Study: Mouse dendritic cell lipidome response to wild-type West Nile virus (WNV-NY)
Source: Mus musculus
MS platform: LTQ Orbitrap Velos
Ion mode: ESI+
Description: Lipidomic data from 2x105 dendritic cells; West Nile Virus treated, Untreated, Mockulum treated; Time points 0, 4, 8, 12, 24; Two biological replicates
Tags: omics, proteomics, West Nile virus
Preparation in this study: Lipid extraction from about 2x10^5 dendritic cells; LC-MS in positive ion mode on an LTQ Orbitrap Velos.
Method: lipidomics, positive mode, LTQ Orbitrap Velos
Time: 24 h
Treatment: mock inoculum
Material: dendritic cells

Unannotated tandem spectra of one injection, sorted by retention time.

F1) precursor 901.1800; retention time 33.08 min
VS 50-100%: 883.7416, 693.3457, 601.5472 | S 15-50%: 865.5289, 620.2332, 884.5476, 882.0493, 621.6954, 855.8423, 603.5270, 623.4596, 783.5122, 499.4416, 548.4332, 245.0317, 698.2570, 583.3700, 724.3691

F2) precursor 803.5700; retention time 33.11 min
VS 50-100%: 219.1770, 220.1803 | S 15-50%: 221.1834, 121.0292, 759.0751, 297.2575, 244.7943, 435.6922 | M 4-15%: 570.0486, 429.4135, 650.6057, 107.0795, 175.2162

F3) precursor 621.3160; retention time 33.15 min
VS 50-100%: 565.2905 | S 15-50%: 509.2229, 433.1622, 335.1272 | M 4-15%: 271.1737, 241.1974, 279.1488, 377.0966, 453.1991, 215.1457, 564.6725

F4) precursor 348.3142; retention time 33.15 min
VS 50-100%: 184.8570, 320.2927, 288.1078, 119.0839, 145.0066, 185.0769, 276.0752, 162.8489

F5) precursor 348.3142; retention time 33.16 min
VS 50-100%: 331.2950, 151.0724 | S 15-50%: 330.3534, 134.1094, 320.1653, 89.9714, 263.3024, 132.9699, 152.1585, 286.2593 | M 4-15%: 292.1668, 207.1924, 170.1596, 266.2326, 164.1710, 123.0551, 280.2632, 233.1830

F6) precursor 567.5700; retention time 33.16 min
VS 50-100%: 457.1562, 250.9874 | M 4-15%: 122.9822, 181.0478, 180.0408, 197.0643, 311.3188, 192.8546, 252.9478, 260.3260, 148.9051, 159.9570

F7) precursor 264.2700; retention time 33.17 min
VS 50-100%: 247.2327 | M 4-15%: 95.1303, 151.0970, 177.1129, 111.0901, 109.1198, 165.1858, 137.1270, 125.1323, 135.0449

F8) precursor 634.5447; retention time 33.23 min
VS 50-100%: 617.3842, 616.4628 | S 15-50%: 579.2258, 618.3124, 494.4325 | M 4-15%: 353.2041, 352.1713, 577.9731, 416.3438, 562.0789, 560.5465, 592.2655, 589.4803, 593.2808, 598.6926, 603.3773, 506.2505, 415.2823

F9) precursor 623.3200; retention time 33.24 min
VS 50-100%: 623.3243 | M 4-15%: 434.1619, 433.1589, 435.1647 | W 0-4%: 147.1189, 377.0956, 378.0996, 245.0003, 296.1159, 295.1109, 189.1667, 148.1219

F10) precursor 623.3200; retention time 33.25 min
VS 50-100%: 434.1702, 567.3086, 433.1642 | S 15-50%: 566.2921, 510.2051, 511.2265, 417.2568, 435.1489 | M 4-15%: 378.1466, 377.0907, 336.1782, 454.2042, 509.2200, 273.1914, 271.2353, 352.2535, 605.4523, 295.1281

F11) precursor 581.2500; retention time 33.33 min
VS 50-100%: 581.2501 | S 15-50%: 525.1865 | M 4-15%: 393.0916, 337.0279, 469.1239 | W 0-4%: 526.1904

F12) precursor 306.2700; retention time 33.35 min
VS 50-100%: 306.2696 | W 0-4%: 122.9412, 192.0030, 241.7957, 186.0505, 229.2066, 244.0208, 224.8890

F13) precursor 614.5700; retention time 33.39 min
VS 50-100%: 473.9920 | S 15-50%: 597.5112, 558.3605, 596.4519, 598.3182 | M 4-15%: 282.2512, 559.3907, 333.2967, 357.0369, 557.3702, 570.3715, 605.3832, 484.9321, 579.4401, 359.2132, 283.2285, 339.2572, 515.7087

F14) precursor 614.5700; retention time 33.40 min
VS 50-100%: 473.8392, 597.5101, 558.3456 | S 15-50%: 596.6760, 614.5674, 282.3163, 598.3915, 559.2573, 333.2184, 605.7196 | M 4-15%: 357.1848, 358.9529, 367.4241, 484.4253, 356.1308, 554.3224, 368.2809, 469.4408

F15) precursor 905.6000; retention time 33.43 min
VS 50-100%: 623.6102, 887.7096 | S 15-50%: 624.6626, 606.6782, 605.7097, 604.7695, 888.7019, 603.5522, 632.7167, 311.2578, 625.5970, 755.5784, 869.8511, 634.6349, 793.9667, 313.1676 | M 4-15%: 853.4902, 646.6755

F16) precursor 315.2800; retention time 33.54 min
VS 50-100%: 259.2231, 241.2043 | S 15-50%: 258.2269, 240.2941, 95.0774, 83.0781, 109.0707, 239.2969, 257.2405, 110.0771, 82.1137, 97.1160 | M 4-15%: 81.0665, 96.1005, 123.1552, 138.1663, 124.1575, 111.0622

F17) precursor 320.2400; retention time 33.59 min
VS 50-100%: 302.2474, 223.0376 | S 15-50%: 264.1129, 310.8122, 222.1912, 260.2260, 285.2445, 147.0927, 226.1355, 314.9908 | M 4-15%: 209.2196, 205.0830, 206.1970, 278.3183, 303.2681, 221.0684, 263.0144, 146.0868

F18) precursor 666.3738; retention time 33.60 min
VS 50-100%: 621.3167, 509.1906 | S 15-50%: 433.1585, 279.1174, 453.1280, 223.0544 | M 4-15%: 271.2087, 335.1806, 215.1456, 565.2537, 147.1183

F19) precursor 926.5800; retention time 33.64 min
VS 50-100%: 908.5779 | S 15-50%: 806.7201, 644.2856, 891.5709, 881.6287, 696.1970, 909.6409, 647.6118, 913.0760, 474.2158, 337.3260, 627.7727, 917.3805, 884.2966, 786.5454, 649.7654, 707.6086, 896.4282

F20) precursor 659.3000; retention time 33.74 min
VS 50-100%: 641.4616 | S 15-50%: 340.2244, 651.0279, 391.2246, 518.6337, 342.3696, 640.3777, 612.7686, 650.3067, 603.5461, 311.3594, 642.4351 | M 4-15%: 611.6917

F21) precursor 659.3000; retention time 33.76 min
VS 50-100%: 641.5396, 650.4868, 340.1854, 642.6625 | S 15-50%: 342.3012, 518.4046, 617.3156, 391.2147, 651.1188, 598.4922, 640.6224, 311.3387, 341.2430, 378.2430, 525.0822, 624.5665, 443.0883, 377.4025

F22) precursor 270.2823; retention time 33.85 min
VS 50-100%: 252.1874, 158.1326 | S 15-50%: 216.2122, 214.2560, 224.1886 | M 4-15%: 234.1903, 223.2229, 186.0608, 251.1993, 88.1245, 253.1104, 121.1392, 172.2191, 116.1176, 198.0834, 213.1696, 125.0307, 254.1949

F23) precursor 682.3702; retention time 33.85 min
VS 50-100%: 581.2489 | S 15-50%: 525.1864, 393.0892, 637.3117 | M 4-15%: 311.2966, 312.3014, 337.0274

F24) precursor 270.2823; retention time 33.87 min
VS 50-100%: 252.2436, 158.1209 | S 15-50%: 214.2577, 224.2170 | M 4-15%: 253.2787, 242.2474, 102.1341, 124.1515, 130.1200, 228.2135, 151.1294, 143.1182, 156.0990, 238.2413, 206.0236

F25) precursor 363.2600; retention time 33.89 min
VS 50-100%: 247.0550, 99.1300 | S 15-50%: 345.2809, 265.0934, 148.9808 | M 4-15%: 307.1512, 195.1394, 346.3687, 335.3262

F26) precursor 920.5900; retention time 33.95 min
VS 50-100%: 639.3920, 638.3794 | S 15-50%: 637.4430 | M 4-15%: 583.3163

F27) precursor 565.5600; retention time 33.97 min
VS 50-100%: 283.2822, 284.2849 | S 15-50%: 282.2484, 509.2923 | M 4-15%: 335.1808

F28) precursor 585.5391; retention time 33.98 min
VS 50-100%: 568.5033 | S 15-50%: 444.4931, 529.2420, 220.0468 | M 4-15%: 425.5079, 528.1686, 567.2413, 513.5794, 304.3609, 497.2499, 550.4403, 286.1897, 345.1687, 443.4095, 553.4360, 391.2957, 445.3801, 555.5066

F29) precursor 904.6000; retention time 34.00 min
VS 50-100%: 887.6947, 622.5366, 604.6266, 605.5333, 624.6428, 786.3611, 623.6787, 892.1180, 872.7047, 868.5944 | S 15-50%: 486.2488, 744.9043, 874.4014, 886.8706, 633.7081, 487.4418, 451.3185, 697.2979

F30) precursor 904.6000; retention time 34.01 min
VS 50-100%: 887.8290, 886.5186 | S 15-50%: 623.6241, 605.6366, 874.5020, 604.2693, 622.3951, 701.8525, 552.3308, 786.4872, 691.7567, 801.0835, 624.6066, 579.7020 | M 4-15%: 551.2842, 581.3762, 284.1747, 607.6332

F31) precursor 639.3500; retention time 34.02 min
VS 50-100%: 583.2551 | S 15-50%: 527.1915, 582.2513 | M 4-15%: 526.1886, 394.0940, 395.0953, 393.0915

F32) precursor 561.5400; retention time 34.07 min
VS 50-100%: 544.5118, 343.1435, 124.1132, 282.2799, 512.0317, 457.3879, 555.4985, 228.7729, 325.0550, 296.2702

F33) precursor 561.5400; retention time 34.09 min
VS 50-100%: 544.4729, 280.2569, 543.4887 | S 15-50%: 282.3268, 457.4485, 501.2743, 526.4861 | M 4-15%: 418.4278, 527.5917, 473.3153, 237.3011, 489.4069, 281.3293, 279.1840, 245.2304, 458.4980, 311.2783, 477.2745

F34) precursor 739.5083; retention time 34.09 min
VS 50-100%: 739.5096 | S 15-50%: 219.1768, 521.3395, 303.1698 | M 4-15%: 170.0579

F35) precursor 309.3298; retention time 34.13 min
VS 50-100%: 291.2540 | S 15-50%: 292.2164, 273.2859 | M 4-15%: 165.1369, 246.2046, 111.1273, 277.1878, 193.2112, 245.2874, 175.1698, 207.2244, 221.1755, 183.1710, 225.2441, 114.0749, 169.1308, 249.2299, 223.2307

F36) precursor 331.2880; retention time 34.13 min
VS 50-100%: 108.0455, 98.9853, 175.0174 | M 4-15%: 329.1590, 238.0531, 91.0551, 176.9463, 176.9103

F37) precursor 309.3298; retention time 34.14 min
VS 50-100%: 291.2435 | S 15-50%: 292.3487 | M 4-15%: 165.1405, 253.1821, 221.2167, 111.0795, 175.1985, 151.1305, 109.1355, 239.2381, 211.2655, 274.3134, 235.2069, 265.2514, 125.1291, 207.1895, 185.2083, 233.1980

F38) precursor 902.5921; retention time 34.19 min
VS 50-100%: 550.2186, 621.4092, 603.5162 | S 15-50%: 885.8685, 551.5061 | M 4-15%: 362.0974, 578.5286, 846.3771, 884.5076, 448.3670, 486.5630, 416.3026, 875.2937, 782.6182, 339.2899, 592.2396, 633.0259, 335.2246

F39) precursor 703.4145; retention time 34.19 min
VS 50-100%: 184.0754 | S 15-50%: 311.2978, 191.1450 | M 4-15%: 133.0871, 403.2201

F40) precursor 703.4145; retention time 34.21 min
VS 50-100%: 686.4077 | S 15-50%: 630.3356, 311.2496, 184.0200, 695.0458, 685.7707 | M 4-15%: 544.1973, 647.4055, 191.1104, 574.3017, 600.2917, 403.2968, 452.2259, 402.2874, 672.8663, 684.8920, 573.6438

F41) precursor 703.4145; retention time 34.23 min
VS 50-100%: 686.3948 | S 15-50%: 630.2637, 183.9826, 311.2736, 694.9005, 685.5007 | M 4-15%: 647.3291, 191.1108, 544.2875, 600.2696, 402.2329, 574.2837, 403.3027, 401.2476, 452.2646

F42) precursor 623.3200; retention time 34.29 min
VS 50-100%: 567.3160, 434.1892, 433.1798 | S 15-50%: 417.1999, 566.3275, 511.2299, 510.2482, 435.1604 | M 4-15%: 378.1646, 336.1986, 454.1422, 509.2577, 352.2613, 337.2040, 361.1852, 377.1660, 272.2416, 335.2221

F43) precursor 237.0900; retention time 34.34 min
VS 50-100%: 116.9694, 195.0385 | M 4-15%: 134.9802

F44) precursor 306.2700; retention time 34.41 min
VS 50-100%: 306.2689 | M 4-15%: 197.9377 | W 0-4%: 190.1670, 182.9414, 303.2231, 247.2327, 145.1909, 199.9773, 151.8922, 167.0968, 109.8513

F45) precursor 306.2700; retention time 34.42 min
VS 50-100%: 289.2972, 271.2141, 287.9348 | S 15-50%: 260.2742 | M 4-15%: 169.1749, 191.1945, 177.1973, 161.1818, 150.9959, 187.1367, 173.1346, 205.0883, 247.1705, 249.1077, 246.2231

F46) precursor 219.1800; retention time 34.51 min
VS 50-100%: 149.1364, 121.1390, 163.1916, 135.1124 | S 15-50%: 107.0692, 177.1684, 140.9852, 201.1507 | M 4-15%: 159.1576, 173.1271, 123.1388, 172.0991, 191.2344

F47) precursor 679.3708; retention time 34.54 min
VS 50-100%: 398.2005 | S 15-50%: 661.6703, 662.5775, 184.0264, 623.3913 | M 4-15%: 660.7144, 538.3761, 670.2267, 664.3707, 177.0721, 605.6021, 427.2359, 505.5627, 185.0876, 511.3722, 347.2563, 619.4802, 494.2327

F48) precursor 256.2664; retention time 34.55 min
VS 50-100%: 239.1221, 238.2583 | S 15-50%: 214.0389, 130.1715, 200.1670, 116.1334, 183.0989, 127.0940 | M 4-15%: 100.0423, 144.1745, 135.9533, 240.0145, 111.0990, 123.0694, 169.1075, 163.1516, 224.0717, 199.0084

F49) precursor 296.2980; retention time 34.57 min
VS 50-100%: 265.1964, 247.2225, 279.2104 | S 15-50%: 240.2156, 198.1790, 226.1457, 184.1595, 128.0869, 170.1812, 142.0935, 278.2092, 156.1034, 212.1732, 114.1410 | M 4-15%: 149.1383, 261.2577, 254.2519, 135.0683

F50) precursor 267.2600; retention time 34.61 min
VS 50-100%: 249.2069 | S 15-50%: 248.1837 | M 4-15%: 247.2434, 137.1493, 136.0744, 152.1379, 164.1321, 83.0569, 153.1666, 166.1693, 151.0968, 98.0802, 193.1695, 111.1024, 124.1057, 192.2362, 123.0662

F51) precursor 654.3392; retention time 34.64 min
VS 50-100%: 283.2665 | S 15-50%: 373.1787 | M 4-15%: 311.2989, 581.2521, 377.1937, 598.2238, 184.0765, 637.3204, 564.1068, 171.1023

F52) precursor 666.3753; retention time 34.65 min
VS 50-100%: 621.3176 | S 15-50%: 509.1913, 565.2548 | M 4-15%: 311.2981, 335.1813, 279.1179, 271.2091, 453.1284, 433.1584

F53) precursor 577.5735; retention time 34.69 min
VS 50-100%: 560.4876, 559.3710 | S 15-50%: 296.2449, 265.2988, 503.4218, 313.2625, 521.2570, 295.2318, 435.4890, 437.3086, 568.4431, 514.5581, 517.4430 | M 4-15%: 477.5293, 519.4473, 296.9026, 239.2527, 433.3690

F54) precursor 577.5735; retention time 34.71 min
VS 50-100%: 560.5519, 559.5002, 296.3307 | S 15-50%: 265.1696, 505.5728, 255.1418, 435.7499, 518.8691, 461.2742, 542.4708, 321.7201, 547.7706, 517.5709, 401.2474 | M 4-15%: 294.2241, 239.1818, 411.2848, 477.3601

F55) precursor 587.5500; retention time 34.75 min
VS 50-100%: 587.5556 | M 4-15%: 370.1776, 152.0089, 282.2762, 219.1774, 125.8622, 379.3224, 130.8703, 442.7815, 421.8669, 162.9646, 340.0544 | W 0-4%: 394.4301, 575.4712, 258.9281

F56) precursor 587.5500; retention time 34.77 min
VS 50-100%: 569.5782, 570.4531 | S 15-50%: 531.3809, 527.4564, 370.1862, 579.0403, 552.5327, 367.1271, 436.6787, 269.1876, 525.3239 | M 4-15%: 490.5213, 325.1986, 550.2354, 353.2697, 555.1196, 524.4729, 399.1866

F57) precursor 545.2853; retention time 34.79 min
VS 50-100%: 435.2644 | S 15-50%: 489.3206, 527.4186 | M 4-15%: 487.3676, 325.3111, 509.4644

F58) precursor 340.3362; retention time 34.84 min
VS 50-100%: 322.2165, 323.3935 | S 15-50%: 285.2764, 284.2678, 280.0838, 267.3295, 186.0749, 95.1067 | M 4-15%: 200.1749, 304.2631, 242.2375, 320.2765, 308.3323, 237.2367, 240.2740, 172.0239, 223.1727, 111.1362

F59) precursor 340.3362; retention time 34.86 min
VS 50-100%: 265.2947, 323.3878 | S 15-50%: 269.3003, 322.3227 | M 4-15%: 280.3295, 285.3197, 185.9558, 97.1290, 308.3144, 251.1658, 249.3066, 267.2500, 284.2984, 198.2092, 172.1050, 200.1122, 250.2679, 256.2152

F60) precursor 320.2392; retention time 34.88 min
VS 50-100%: 303.1052, 302.2031, 264.1234 | S 15-50%: 223.1394, 304.2461, 236.1855, 226.2416, 276.0966 | M 4-15%: 178.0859, 227.1254, 285.2341, 166.0634, 142.1726, 194.1752, 210.9638, 165.1457, 193.0663, 209.0796

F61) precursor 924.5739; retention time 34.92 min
VS 50-100%: 643.3903, 839.3173, 907.6068, 883.1263, 906.7141, 771.0518 | S 15-50%: 668.8013, 757.2211, 841.0875, 586.1761, 264.1876, 745.2925, 795.5558, 868.4125, 644.2777, 882.2219, 823.3313, 464.3536

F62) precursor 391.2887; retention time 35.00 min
VS 50-100%: 279.1911, 148.9549, 373.4348 | S 15-50%: 167.0707, 391.2911 | M 4-15%: 113.1150, 261.1182, 195.2114, 355.3811, 120.9798, 374.4031, 331.3225, 335.1717, 71.0915, 111.0973, 333.4056, 285.2365

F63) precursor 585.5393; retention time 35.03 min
VS 50-100%: 567.5692, 529.3813 | S 15-50%: 304.2041, 568.7001, 542.8806, 527.5387, 574.9756, 530.2879, 438.3349, 311.2678, 372.2285 | M 4-15%: 507.9970, 512.4178, 514.2037, 353.2079, 221.2067, 327.1467, 541.6126

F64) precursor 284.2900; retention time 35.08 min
VS 50-100%: 267.2319, 249.2155 | M 4-15%: 266.2047, 247.2246, 248.2755

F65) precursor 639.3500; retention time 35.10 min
VS 50-100%: 583.2549 | S 15-50%: 527.1916, 582.2513 | M 4-15%: 526.1880, 394.0941, 395.0948, 393.0914, 331.1337, 338.0309, 369.1867, 387.1958, 433.1603

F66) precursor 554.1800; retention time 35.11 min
VS 50-100%: 133.0873 | S 15-50%: 177.1140 | M 4-15%: 327.2042, 537.4368, 117.0926, 299.3012, 283.1770, 131.1115, 239.1545, 214.1354, 488.4288, 378.9354, 516.9305, 152.1867

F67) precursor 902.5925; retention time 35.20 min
VS 50-100%: 621.3285, 603.5887 | S 15-50%: 885.9115, 868.0728, 714.6257, 764.5463 | M 4-15%: 647.9710, 643.6040, 814.4729, 762.2384, 579.1172, 605.3661, 282.1764

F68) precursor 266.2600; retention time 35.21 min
VS 50-100%: 248.1871 | S 15-50%: 247.1886 | M 4-15%: 95.0956, 97.0852, 149.1445, 111.1034, 135.0752, 151.1477, 163.1142, 150.1612, 123.1111, 191.2039, 192.1310, 152.1410, 137.1457, 178.1079, 136.1397

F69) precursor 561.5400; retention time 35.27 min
VS 50-100%: 280.2973 | S 15-50%: 282.2238, 451.1661, 543.3706, 544.4211, 550.2465, 526.2717 | M 4-15%: 263.1858, 511.3860, 517.3860, 471.1909, 245.2284, 516.5983, 489.3319, 255.2009, 507.3782, 424.9983, 499.4885

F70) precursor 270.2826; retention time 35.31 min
VS 50-100%: 158.1001, 252.2231 | S 15-50%: 253.2159, 88.0835, 214.2512, 116.1056, 251.2791, 102.1066, 242.1605 | M 4-15%: 235.1964, 170.1374, 224.2591, 144.1287, 173.0862, 210.1845, 195.2272, 149.8820, 177.2290

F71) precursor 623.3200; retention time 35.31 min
VS 50-100%: 623.3241 | S 15-50%: 434.1620 | M 4-15%: 433.1588, 435.1647 | W 0-4%: 147.1185, 378.0986, 245.0001, 148.1218, 377.0960, 295.1125, 296.1172, 321.0321, 189.1657, 566.2543, 239.0494, 567.2617

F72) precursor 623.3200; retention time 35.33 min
VS 50-100%: 567.3219, 434.1820, 417.2033 | S 15-50%: 566.3376, 511.2617, 433.1617, 510.2706, 435.1754 | M 4-15%: 361.2078, 336.2051, 335.1569, 271.2597, 272.2033, 378.1099, 454.1527, 337.2158, 377.1962, 279.1795

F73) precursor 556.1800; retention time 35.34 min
VS 50-100%: 539.4565, 500.3026 | S 15-50%: 538.3704, 511.3068, 311.2339 | M 4-15%: 493.4583, 548.0663, 520.4919, 310.2693, 426.8935, 304.2526, 285.2800, 415.0190, 546.9966, 499.3221, 456.8071, 341.3257, 510.2004

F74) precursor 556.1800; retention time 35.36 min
VS 50-100%: 539.4387, 500.3604, 511.3870 | S 15-50%: 493.5719, 311.2952 | M 4-15%: 547.7271, 538.4408, 537.7702, 277.2095, 375.3427, 520.5110, 479.9403, 143.0381, 327.2787, 471.1013, 371.1318, 499.3572
